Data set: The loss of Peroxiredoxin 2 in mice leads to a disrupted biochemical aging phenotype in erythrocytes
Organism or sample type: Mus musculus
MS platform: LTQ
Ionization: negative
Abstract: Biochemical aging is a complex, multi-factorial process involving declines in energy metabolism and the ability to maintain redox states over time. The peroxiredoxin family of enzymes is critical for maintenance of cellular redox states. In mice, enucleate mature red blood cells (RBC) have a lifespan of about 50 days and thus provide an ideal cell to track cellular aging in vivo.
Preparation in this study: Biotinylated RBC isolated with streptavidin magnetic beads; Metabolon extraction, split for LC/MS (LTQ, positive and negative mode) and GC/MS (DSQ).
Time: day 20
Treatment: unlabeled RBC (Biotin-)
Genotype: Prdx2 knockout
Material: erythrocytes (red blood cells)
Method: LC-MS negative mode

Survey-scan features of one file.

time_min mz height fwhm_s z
4.46 634.3 2.1e3 2 1
4.46 515.3 2.0e3 3 -
4.46 516.2 1.8e3 5 -
4.47 528.2 2.1e3 9 -
4.47 353.0 1.9e3 7 -
4.47 489.8 1.7e3 5 -
4.47 361.1 1.4e3 3 -
4.47 561.3 1.7e3 4 -
4.47 314.2 1.6e3 9 -
4.47 373.6 1.4e3 2 -
4.47 420.6 1.4e3 5 -
4.48 543.5 1.6e3 5 -
4.48 586.4 1.4e3 7 -
4.48 448.6 1.4e3 3 -
4.49 344.9 2.8e3 3 -
4.49 353.5 2.3e3 3 -
4.49 350.6 1.9e3 6 -
4.49 325.2 1.8e3 5 -
4.49 342.7 1.7e3 4 -
4.49 433.8 1.7e3 5 -
4.49 436.9 1.6e3 2 -
4.49 518.4 1.5e3 3 -
4.49 710.4 1.5e3 3 -
4.49 480.1 1.5e3 3 -
4.49 415.9 1.5e3 5 -
4.49 577.0 1.5e3 4 -
4.50 440.4 4.6e3 2 -
4.50 328.7 4.1e3 13 -
4.50 365.0 2.0e3 3 -
4.50 426.7 1.6e3 5 -
4.50 406.3 1.4e3 2 -
4.50 338.5 1.4e3 3 -
4.50 479.3 1.4e3 4 -
4.50 273.0 2.8e3 6 -
4.50 357.8 1.7e3 10 -
4.50 323.4 1.4e3 8 -
4.51 294.4 2.1e3 5 -
4.51 560.3 1.9e3 4 -
4.51 686.3 1.7e3 5 -
4.51 444.9 1.7e3 4 -
4.51 522.8 1.6e3 9 -
4.51 310.4 1.4e3 2 -
4.52 293.2 5.7e3 2 1
4.52 524.5 3.0e3 13 -
4.52 432.7 2.0e3 11 -
4.52 369.3 1.8e3 6 -
4.52 308.7 1.6e3 5 -
4.52 441.4 1.6e3 9 -
4.52 366.1 1.5e3 6 -
4.52 674.2 1.5e3 3 1
4.52 466.4 1.5e3 3 -
4.52 575.5 1.5e3 4 -
4.52 436.0 1.5e3 3 -
4.52 342.3 1.4e3 4 -
4.52 585.5 1.4e3 7 -
4.53 242.4 6.2e3 5 -
4.53 546.3 2.9e3 5 1
4.53 416.9 2.8e3 6 -
4.53 343.2 2.5e3 2 -
4.53 535.3 1.8e3 3 1
4.53 403.1 1.7e3 11 -
4.53 414.8 1.6e3 7 -
4.53 610.0 1.5e3 3 -
4.53 457.2 1.4e4 2 -
4.53 578.1 4.2e3 5 -
4.53 417.3 2.5e3 15 -
4.53 507.0 2.0e3 4 -
4.53 564.5 1.8e3 6 -
4.53 424.8 1.6e3 3 -
4.53 387.5 1.5e3 6 -
4.53 597.2 1.4e3 2 -
4.54 378.7 2.0e3 9 -
4.54 354.5 1.7e3 5 -
4.54 544.7 1.7e3 4 -
4.54 496.1 1.6e3 7 -
4.54 455.4 1.6e3 5 -
4.54 602.4 1.5e3 5 -
4.54 608.4 1.5e3 4 -
4.54 529.3 1.4e3 8 -
4.55 311.2 1.1e4 3 -
4.55 341.2 2.9e3 4 -
4.55 392.3 1.6e3 4 -
4.55 517.6 1.4e3 4 -
4.56 174.3 1.2e4 2 -
4.56 250.3 3.1e3 2 -
4.56 302.6 1.9e3 6 -
4.56 396.4 1.9e3 6 -
4.56 371.3 1.9e3 6 -
4.56 500.7 1.8e3 13 -
4.56 688.3 1.7e3 2 -
4.56 456.6 2.7e3 5 -
4.56 358.7 2.6e3 4 -
4.56 579.1 2.4e3 4 1
4.56 315.1 2.3e3 12 -
4.56 404.3 1.8e3 4 -
4.56 469.2 1.7e3 5 -
4.56 747.4 1.7e3 2 -
4.56 398.2 1.6e3 5 -
4.56 454.4 1.5e3 6 -
4.56 396.9 1.5e3 3 -
4.56 374.7 1.4e3 14 -
4.57 280.4 2.9e3 7 -
4.57 704.7 1.8e3 2 1
4.57 224.5 1.7e3 4 -
4.57 419.0 1.5e3 3 -
4.57 438.5 1.4e3 4 -
4.58 458.2 3.7e3 3 1
4.58 451.5 1.6e3 6 -
4.58 540.3 1.6e3 12 -
4.58 481.9 1.5e3 3 -
4.58 413.2 1.4e3 4 -
4.58 439.4 1.4e3 4 -
4.58 421.6 1.3e3 7 -
4.59 239.2 4.9e3 4 -
4.59 328.3 3.0e3 2 -
4.59 381.4 2.3e3 5 -
4.59 348.5 2.3e3 4 -
4.59 476.2 2.2e3 4 -
4.59 259.0 2.1e3 4 -
4.59 461.6 1.9e3 4 -
4.59 539.9 1.9e3 6 -
4.59 622.0 1.8e3 12 -
4.59 632.5 1.7e3 9 1
4.59 401.0 5.7e3 8 1
4.59 203.0 4.4e3 5 -
4.59 342.6 2.8e3 3 -
4.59 398.5 2.6e3 6 -
4.59 321.3 2.1e3 5 -
4.59 392.7 2.0e3 7 -
4.59 336.6 1.9e3 3 -
4.59 380.8 1.7e3 2 -
4.59 494.2 1.6e3 6 -
4.60 340.2 2.7e3 4 -
4.60 344.1 2.4e3 3 -
4.60 395.9 2.3e3 4 -
4.60 325.1 2.0e3 4 -
4.60 542.4 1.9e3 3 -
4.60 373.7 1.8e3 8 -
4.60 393.6 1.6e3 6 -
4.60 391.8 1.6e3 4 -
4.60 368.6 1.5e3 3 -
4.60 353.1 1.4e3 8 -
4.61 262.2 3.2e3 2 -
4.61 315.4 2.6e3 11 -
4.61 343.2 2.6e3 3 -
4.61 370.4 2.4e3 8 -
4.61 362.5 1.8e3 6 -
4.61 487.3 1.8e3 6 -
4.61 395.3 1.7e3 4 -
4.61 616.0 1.6e3 3 -
4.61 385.1 1.5e3 5 -
4.61 612.8 1.5e3 7 -
4.62 216.2 2.5e3 3 -
4.62 501.7 2.0e3 12 -
4.62 366.4 1.9e3 3 -
4.62 484.8 1.8e3 3 -
4.62 329.2 3.6e3 11 -
4.62 326.4 2.6e3 11 -
4.62 415.7 2.0e3 5 -
4.62 428.0 2.0e3 2 -
4.62 598.6 1.9e3 2 -
4.62 442.8 1.6e3 9 -
4.62 432.4 1.4e3 3 -
4.63 328.6 5.0e3 4 -
4.63 523.5 2.4e3 3 -
4.63 396.7 2.3e3 2 -
4.63 502.6 2.2e3 9 -
4.63 356.0 2.2e3 9 -
4.63 338.5 1.7e3 2 -
4.63 477.9 1.7e3 4 -
4.63 648.3 1.5e3 4 -
4.63 561.3 1.4e3 3 -
4.63 324.4 1.4e3 13 -
4.63 472.9 1.3e3 3 -
4.64 460.5 2.6e3 6 -
4.64 624.3 2.0e3 3 -
4.64 586.5 1.6e3 2 -
4.64 462.1 1.6e3 5 -
4.64 701.3 1.4e3 5 -
4.65 377.0 5.0e3 3 -
4.65 316.6 4.8e3 16 -
4.65 588.1 3.0e3 3 1
4.65 378.3 2.4e3 3 -
4.65 468.4 2.2e3 11 -
4.65 156.2 2.2e3 7 -
4.65 389.9 1.8e3 3 -
4.65 450.9 1.8e3 4 -
4.65 465.6 1.7e3 4 -
4.65 434.1 1.7e3 12 -
4.65 673.3 1.7e3 3 -
4.65 587.1 1.7e3 5 -
4.65 578.5 1.6e3 3 -
4.65 419.5 1.4e3 6 -
4.65 606.5 1.4e3 5 -
4.65 386.7 4.0e3 3 -
4.65 565.9 2.7e3 6 -
4.65 303.2 2.0e3 12 -
4.65 461.6 2.0e3 2 -
4.65 576.6 1.8e3 4 -
4.65 410.7 1.8e3 4 -
4.65 525.9 1.6e3 2 -
4.65 325.7 1.6e3 3 -
4.65 592.5 1.5e3 7 -
4.66 266.4 6.4e3 4 -
4.66 704.3 1.8e3 4 -
4.66 492.6 1.6e3 7 -
4.66 716.6 1.5e3 5 -
4.66 522.5 1.4e3 8 -
4.66 498.5 1.4e3 3 -
4.67 395.2 2.5e3 3 -
4.67 412.7 2.2e3 6 -
4.67 619.1 2.0e3 4 -
4.67 612.4 1.7e3 4 1
4.67 463.4 1.7e3 3 -
4.67 407.5 1.6e3 7 -
4.67 381.6 1.4e3 5 -
4.67 479.0 1.4e3 5 -
4.68 289.0 1.4e4 3 1
4.68 355.2 3.1e3 3 -
4.68 372.1 2.1e3 2 -
4.68 476.8 2.0e3 7 -
4.68 574.5 1.5e3 2 -
4.68 516.6 1.4e3 8 -
4.68 258.1 1.4e3 4 -
4.68 596.2 1.4e3 3 -
4.68 411.5 1.3e3 6 -
4.68 583.4 1.8e3 8 -
4.68 110.2 1.7e3 3 -
4.68 534.0 1.6e3 8 -
4.68 559.9 1.5e3 6 -
4.68 390.6 1.5e3 6 -
4.68 564.5 1.3e3 8 -
4.69 273.2 4.0e3 3 -
4.69 300.3 3.0e3 4 -
4.69 348.5 2.6e3 3 -
4.69 400.1 2.1e3 7 -
4.69 467.7 1.8e3 3 -
4.69 475.1 1.7e3 2 -
4.69 338.5 1.6e3 6 -
4.69 642.4 1.4e3 3 -
4.69 548.1 1.3e3 5 -
4.69 721.2 1.3e3 4 -
4.70 250.2 2.7e3 8 -
4.70 504.4 2.7e3 6 -
4.70 575.7 2.1e3 5 -
4.70 324.9 1.9e3 6 -
4.70 342.4 1.8e3 7 -
4.70 388.7 1.7e3 9 -
4.71 265.3 4.6e3 6 -
4.71 593.1 2.5e3 4 -
4.71 362.2 1.5e3 5 -
4.71 457.1 1.5e3 4 -
4.71 478.3 1.4e3 3 -
4.71 512.6 1.4e3 6 -
4.71 427.3 1.4e3 6 -
4.71 372.7 4.3e3 21 -
4.71 435.6 2.9e3 4 -
4.71 387.4 2.5e3 3 -
4.71 433.5 2.1e3 5 -
4.71 590.1 1.9e3 3 -
4.71 688.1 1.7e3 4 -
4.71 710.0 1.6e3 7 -
4.72 436.5 5.8e3 4 -
4.72 192.2 5.7e3 4 -
4.72 331.0 4.6e3 4 -
4.72 181.1 4.2e3 53 -
4.72 542.2 3.1e3 5 -
4.72 446.6 1.7e3 16 -
4.72 354.7 1.7e3 5 -
4.73 329.3 3.2e3 6 -
4.73 367.5 2.6e3 8 -
4.73 413.1 2.1e3 6 -
4.73 258.6 2.0e3 13 -
4.73 352.5 1.8e3 4 -
4.73 351.0 1.8e3 5 -
4.73 572.5 1.4e3 2 -
4.74 271.2 6.4e3 3 -
4.74 592.0 4.2e3 4 -
4.74 502.1 2.9e3 4 1
4.74 272.3 2.4e3 6 -
4.74 370.7 2.2e3 9 -
4.74 543.1 1.9e3 8 -
4.74 441.5 1.8e3 3 -
4.74 517.3 1.7e3 3 -
4.74 347.3 1.5e3 5 -
4.74 430.6 1.4e3 3 1
4.74 261.1 3.8e3 3 -
4.74 456.3 2.4e3 2 -
4.74 401.8 2.3e3 4 -
4.74 458.3 1.4e3 4 -
4.75 532.4 3.4e3 4 -
4.75 288.3 3.0e3 7 -
4.75 481.0 2.1e3 5 -
4.75 513.8 2.0e3 3 -
4.75 554.2 1.8e3 4 -
4.75 462.0 1.7e3 5 -
4.75 420.2 1.6e3 4 -
4.75 449.8 1.6e3 3 -
4.75 640.7 1.6e3 6 -
4.75 483.1 1.5e3 4 -
4.75 455.5 1.5e3 4 -
4.75 473.2 1.5e3 6 -
4.75 485.1 1.4e3 5 -
4.76 156.3 3.8e3 9 -
4.76 790.7 2.7e3 3 1
4.76 418.9 2.3e3 4 -
4.76 355.5 2.2e3 3 -
4.76 442.6 1.7e3 4 -
4.76 543.6 1.5e3 5 -
4.76 627.4 1.5e3 6 -
4.77 266.4 5.9e3 2 -
4.77 474.7 2.2e3 5 -
4.77 511.6 1.5e3 3 -
4.77 518.6 1.4e3 9 -
4.77 602.1 1.4e3 5 -
4.77 340.6 2.1e3 8 -
4.77 437.9 2.0e3 7 -
4.77 397.0 1.8e3 7 -
4.77 454.2 1.7e3 2 -
4.77 505.9 1.7e3 2 -
4.77 501.6 1.6e3 3 -
4.77 611.6 1.6e3 3 -
4.77 485.6 1.5e3 8 -
4.77 490.7 1.4e3 2 -
4.77 368.6 1.3e3 8 -
4.78 194.3 2.9e3 17 -
4.78 343.1 2.6e3 7 -
4.78 582.6 2.3e3 2 -
4.78 377.9 2.3e3 2 -
4.78 412.6 2.2e3 10 -
4.78 428.9 1.8e3 2 -
4.78 371.2 1.6e3 5 -
4.78 477.8 1.4e3 3 -
4.78 348.1 1.3e3 3 -
4.79 424.2 6.3e3 4 -
4.79 524.3 6.2e3 3 1
4.79 252.2 5.4e3 3 -
4.79 392.8 2.3e3 5 -
4.79 480.5 2.1e3 10 -
4.79 495.6 2.0e3 3 -
4.79 560.4 1.8e3 5 -
4.79 520.6 1.6e3 7 -
4.79 710.4 1.5e3 3 -
4.80 328.5 3.8e3 5 -
4.80 396.4 3.1e3 9 -
4.80 639.7 1.8e3 4 -
4.80 466.0 1.4e3 4 -
4.80 395.2 1.9e3 3 -
4.80 310.3 1.6e3 6 -
4.80 593.1 1.5e3 2 -
4.80 488.5 1.4e3 4 -
4.80 397.6 1.4e3 6 -
4.80 494.5 1.3e3 2 -
4.81 443.6 2.6e3 4 -
4.81 350.6 2.2e3 13 -
4.81 442.4 2.1e3 4 -
4.81 407.9 2.0e3 9 -
4.81 378.5 1.9e3 4 -
4.81 584.4 1.9e3 7 -
4.81 460.1 1.9e3 3 -
4.81 390.3 1.5e3 10 -
4.81 558.4 1.5e3 6 -
4.82 379.9 5.3e3 2 -
4.82 228.2 5.2e3 13 -
4.82 382.0 4.6e3 2 1
4.82 379.1 2.2e3 6 -
4.82 717.0 1.9e3 3 -
4.82 623.7 1.6e3 2 -
4.82 473.8 1.6e3 5 -
4.82 535.3 1.6e3 8 -
4.82 732.3 1.6e3 4 -
4.82 822.3 1.5e3 3 -
4.83 192.1 5.5e3 3 -
4.83 418.3 5.0e3 6 -
4.83 315.3 4.8e3 3 -
4.83 345.2 2.8e3 7 -
4.83 501.1 2.5e3 4 -
4.83 367.1 2.0e3 3 -
4.83 445.8 1.9e3 6 -
4.83 494.0 1.8e3 2 1
4.83 442.9 1.7e3 4 -
4.83 334.6 7.4e3 28 -
4.83 441.6 2.8e3 6 -
4.83 384.7 2.8e3 4 -
4.83 432.1 1.6e3 6 -
4.83 646.1 1.5e3 3 -
4.83 730.5 1.4e3 1 -
4.83 433.0 1.4e3 6 -
4.83 757.7 1.3e3 6 -
4.83 575.8 1.3e3 4 -
4.84 298.6 4.4e3 3 -
4.84 361.8 2.6e3 4 -
4.84 430.5 2.4e3 5 -
4.84 478.2 2.2e3 2 -
4.84 348.6 1.9e3 4 -
4.84 620.5 1.9e3 4 1
4.84 476.8 1.9e3 4 -
4.84 381.0 1.8e3 3 -
4.84 495.9 1.4e3 2 -
4.84 409.9 1.3e3 10 -
